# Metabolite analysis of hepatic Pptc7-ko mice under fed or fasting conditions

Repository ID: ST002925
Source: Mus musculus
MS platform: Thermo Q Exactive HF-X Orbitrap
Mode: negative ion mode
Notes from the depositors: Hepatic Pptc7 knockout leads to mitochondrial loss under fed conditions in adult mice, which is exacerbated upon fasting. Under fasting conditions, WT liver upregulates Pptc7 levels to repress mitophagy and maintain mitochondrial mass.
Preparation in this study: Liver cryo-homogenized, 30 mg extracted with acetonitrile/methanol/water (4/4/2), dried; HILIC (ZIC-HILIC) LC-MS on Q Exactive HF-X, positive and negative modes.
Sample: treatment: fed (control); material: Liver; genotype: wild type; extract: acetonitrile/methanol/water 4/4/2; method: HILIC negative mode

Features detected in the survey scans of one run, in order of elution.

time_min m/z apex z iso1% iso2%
9.58 319.0669 5.9e5 1 13 -
9.58 273.0073 5.8e5 - - -
9.58 141.0462 5.7e5 - - -
9.58 251.9985 5.6e5 - - -
9.58 168.0174 4.8e5 - - -
9.59 216.0985 2.2e6 1 8 -
9.59 254.9607 6.6e5 - - -
9.60 111.0077 9.6e5 - - -
9.60 211.0008 5.0e5 - - -
9.61 140.9861 7.7e5 - - -
9.61 79.9563 7.2e5 - - -
9.61 85.0033 6.3e5 - - -
9.61 166.0171 5.6e5 - - -
9.62 173.0560 2.4e6 - - -
9.63 242.9967 5.8e5 - - -
9.64 196.0721 3.2e6 1 7 -
9.64 140.9076 1.6e6 - - -
9.65 141.1231 1.1e6 - - -
9.67 408.0903 4.1e6 1 15 7
9.67 261.0072 1.7e6 1 9 -
9.67 292.9457 1.4e6 - - -
9.67 391.9081 1.1e6 1 26 16
9.67 167.9309 9.6e5 - - -
9.67 430.0722 6.5e5 1 12 -
9.68 141.0468 5.0e5 - - -
9.70 302.0880 6.5e5 - - -
9.73 99.0077 1.5e6 - - -
9.74 376.1183 5.8e5 1 16 -
9.74 258.9914 5.1e5 - - -
9.75 111.0077 1.2e6 - - -
9.76 317.0511 1.6e6 1 12 -
9.77 173.0083 4.1e6 1 7 -
9.77 208.9853 3.1e6 - - -
9.77 290.9449 1.8e6 1 13 -
9.77 196.0585 1.5e6 1 9 -
9.77 253.0311 1.3e6 - - -
9.77 210.9823 1.0e6 - - -
9.77 220.0070 1.0e6 - - -
9.77 79.9563 6.6e5 - - -
9.77 140.9849 5.4e5 - - -
9.78 129.0184 1.8e6 - - -
9.78 99.0077 1.8e6 1 5 -
9.78 151.0173 1.7e6 - - -
9.78 88.0393 1.6e6 - - -
9.78 114.9353 1.4e6 - - -
9.78 125.8992 1.0e6 - - -
9.78 116.9334 7.0e5 - - -
9.80 207.0505 1.2e6 - - -
9.80 131.0452 7.1e5 - - -
9.80 132.0656 6.5e5 - - -
9.80 537.6652 6.3e5 2 48 -
9.80 359.0981 6.2e5 - - -
9.80 514.6727 2.6e6 2 49 -
9.80 525.6647 1.4e6 2 42 -
9.80 175.1772 9.3e5 - - -
9.81 270.1015 5.1e5 - - -
9.82 513.6650 2.5e6 2 50 -
9.82 501.6652 2.3e6 2 47 -
9.82 524.6568 6.8e5 2 52 -
9.82 258.9856 6.5e5 - - -
9.82 174.0163 6.5e5 - - -
9.83 351.0567 2.7e6 - - -
9.83 253.0019 1.7e6 - - -
9.83 174.4589 8.0e5 - - -
9.83 257.0276 7.9e5 - - -
9.83 175.5918 7.7e5 - - -
9.83 512.6567 7.2e5 2 36 -
9.83 88.0110 6.8e5 - - -
9.83 140.9856 5.7e5 - - -
9.83 175.7137 5.1e5 - - -
9.83 154.8758 4.7e5 - - -
9.83 311.0618 4.7e5 - - -
9.84 500.6572 2.3e6 2 42 -
9.86 139.0503 8.1e5 - - -
9.86 143.0202 7.0e5 - - -
9.87 123.9011 2.5e6 - - -
9.87 260.0022 1.1e6 - - -
9.87 220.0821 7.6e5 - - -
9.87 487.6495 6.2e5 2 59 -
9.87 261.0069 6.1e5 - - -
9.88 175.0661 2.5e6 1 7 -
9.88 113.0234 2.1e6 - - -
9.88 174.9034 1.1e6 - - -
9.88 175.5938 4.9e5 - - -
9.89 175.1723 4.3e6 - - -
9.89 175.1467 1.0e6 - - -
9.89 274.9498 6.3e5 - - -
9.89 486.6412 4.8e5 2 34 -
9.90 166.0284 4.2e6 - - -
9.90 492.6416 5.9e5 - - -
9.91 259.1297 1.7e6 1 12 -
9.91 371.0828 1.2e6 1 11 -
9.91 234.9212 7.9e5 - - -
9.92 310.9019 2.6e6 - - -
9.92 292.8914 1.9e6 - - -
9.92 116.0244 1.5e6 - - -
9.92 370.8685 1.4e6 1 25 -
9.92 286.9118 1.1e6 - - -
9.92 124.0063 9.6e5 - - -
9.92 485.6339 7.8e5 2 42 -
9.93 305.0447 7.2e5 - - -
9.93 124.0006 5.0e5 - - -
9.93 288.9088 4.9e5 - - -
9.93 311.9014 4.8e5 - - -
9.94 233.9238 1.0e6 - - -
9.94 256.0493 5.7e5 - - -
9.95 79.9563 2.4e6 - - -
9.95 128.0343 2.4e6 - - -
9.95 167.0123 1.3e6 - - -
9.95 166.0172 1.2e6 1 11 -
9.95 111.9461 1.1e6 - - -
9.95 132.8669 7.4e5 - - -
9.95 152.0014 4.8e5 - - -
9.95 134.8641 4.7e5 - - -
9.95 145.0609 4.7e5 - - -
9.96 84.9501 2.0e6 - - -
9.96 246.9914 1.8e6 1 8 -
9.96 230.9965 1.2e6 - - -
9.97 784.1503 4.0e6 1 30 8
9.97 134.8937 3.8e6 - - -
9.97 156.0004 2.2e6 - - -
9.97 391.5712 1.3e6 2 38 -
9.97 191.0191 1.2e6 - - -
9.97 242.0514 1.2e6 1 8 -
9.97 177.0396 9.9e5 - - -
9.97 315.9269 9.4e5 - - -
9.97 147.0289 9.0e5 - - -
9.97 413.0911 7.1e5 1 24 -
9.97 336.8985 7.1e5 - - -
9.97 806.1326 7.0e5 1 33 -
9.97 277.0538 5.3e5 - - -
9.97 295.9201 5.0e5 - - -
9.97 72.9920 4.8e5 - - -
9.98 232.9787 3.5e6 - - -
9.98 208.9340 2.9e6 - - -
9.98 158.9382 2.7e6 - - -
9.98 391.9082 2.2e6 1 23 -
9.98 586.0957 2.1e6 1 24 -
9.98 156.9975 1.7e6 - - -
9.98 272.8831 1.7e6 - - -
9.98 314.9299 1.4e6 - - -
9.98 236.9527 1.2e6 1 18 -
9.98 129.0184 1.2e6 - - -
9.98 161.9127 9.7e5 - - -
9.98 135.9700 9.3e5 - - -
9.98 362.1026 9.1e5 - - -
9.98 237.9499 8.9e5 - - -
9.98 195.9050 8.7e5 1 10 -
9.98 373.8974 5.1e5 - - -
9.99 216.9807 1.4e6 - - -
9.99 210.9310 1.2e6 - - -
9.99 187.1081 1.1e6 - - -
9.99 167.9310 9.7e5 - - -
9.99 181.0281 7.6e5 - - -
9.99 117.9277 6.2e5 - - -
10.00 154.9465 2.7e6 - - -
10.00 173.9567 2.1e6 1 14 -
10.00 174.9539 1.5e6 - - -
10.00 116.0245 1.4e6 - - -
10.01 113.0234 1.3e6 - - -
10.01 144.0657 6.2e5 - - -
10.01 469.8851 5.8e5 - - -
10.02 84.9502 1.5e6 - - -
10.02 96.9751 8.2e5 - - -
10.02 155.0453 5.8e5 - - -
10.03 151.0117 2.1e6 - - -
10.03 208.9845 1.9e6 - - -
10.03 140.9073 7.7e5 - - -
10.03 154.8757 5.7e5 - - -
10.03 141.1232 5.1e5 - - -
10.03 140.9856 4.7e5 - - -
10.04 241.0115 3.5e6 1 7 -
10.04 375.9497 2.8e6 1 16 13
10.04 303.0324 2.5e6 - - -
10.04 378.0972 1.3e6 1 15 -
10.04 491.0945 1.0e6 - - -
10.04 453.9270 9.1e5 - - -
10.04 135.9441 7.2e5 - - -
10.04 418.0002 4.7e5 - - -
10.05 297.9723 3.3e6 - - -
10.05 195.2248 5.4e5 - - -
10.06 132.0655 6.3e5 - - -
10.06 306.0400 5.3e5 - - -
10.07 430.0954 1.5e6 - - -
10.07 343.0813 1.4e6 - - -
10.07 261.0283 1.4e6 - - -
10.07 281.9963 1.0e6 - - -
10.07 419.9568 6.4e5 - - -
10.07 299.0244 5.3e5 - - -
10.07 260.0232 5.1e5 - - -
10.08 124.0975 4.0e6 - - -
10.08 187.0024 9.1e5 - - -
10.08 320.0654 7.8e5 - - -
10.08 286.9778 7.1e5 - - -
10.08 401.9459 4.8e5 - - -
10.09 124.3466 1.0e6 - - -
10.09 181.0282 8.8e5 - - -
10.09 300.0722 5.4e5 - - -
10.10 124.0781 2.8e6 - - -
10.10 223.9321 8.3e5 - - -
